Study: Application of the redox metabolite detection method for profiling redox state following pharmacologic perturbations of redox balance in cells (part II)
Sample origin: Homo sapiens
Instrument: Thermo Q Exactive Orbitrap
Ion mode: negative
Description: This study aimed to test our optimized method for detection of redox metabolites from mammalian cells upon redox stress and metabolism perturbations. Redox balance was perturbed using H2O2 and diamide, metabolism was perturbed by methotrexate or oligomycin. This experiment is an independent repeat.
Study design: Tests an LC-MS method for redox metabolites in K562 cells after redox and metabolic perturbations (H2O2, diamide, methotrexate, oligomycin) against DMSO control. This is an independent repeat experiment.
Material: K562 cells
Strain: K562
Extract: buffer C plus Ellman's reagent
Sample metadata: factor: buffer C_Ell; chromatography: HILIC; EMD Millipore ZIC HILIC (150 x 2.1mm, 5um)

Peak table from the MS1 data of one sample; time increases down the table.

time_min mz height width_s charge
2.24 91.022 1.0e6 11 -
2.24 245.130 6.5e5 5 1
2.24 207.012 4.3e5 9 -
2.24 350.119 3.9e5 5 1
2.24 372.157 3.8e5 6 1
2.24 464.302 3.5e5 5 1
2.24 174.056 3.4e5 17 -
2.24 275.964 2.9e5 11 -
2.24 157.087 2.5e5 11 -
2.24 429.629 2.5e5 6 2
2.24 185.987 2.3e5 15 -
2.24 179.035 2.2e5 6 -
2.24 381.124 2.0e5 8 1
2.24 183.103 2.0e5 9 -
2.24 273.171 1.9e5 6 -
2.24 236.039 1.8e5 3 -
2.24 175.098 1.7e5 9 -
2.24 408.124 1.6e5 4 -
2.24 557.083 1.5e5 6 -
2.24 344.036 1.3e5 7 -
2.24 318.986 1.3e5 8 -
2.24 499.954 1.2e5 5 -
2.24 319.119 9.3e4 6 -
2.24 407.130 9.1e4 5 -
2.24 127.077 8.9e4 13 -
2.24 185.082 8.6e4 73 -
2.24 224.020 8.6e4 6 -
2.24 301.158 8.4e4 9 -
2.24 225.113 8.3e4 9 -
2.24 255.630 8.2e4 4 -
2.24 315.182 7.9e4 6 -
2.24 197.082 7.9e4 11 -
2.24 430.629 7.8e4 6 -
2.24 194.082 7.8e4 11 -
2.24 260.114 7.1e4 7 -
2.24 236.125 6.9e4 11 -
2.24 302.990 6.7e4 6 -
2.24 241.108 6.7e4 6 -
2.24 317.104 6.1e4 6 -
2.24 581.924 5.8e4 6 -
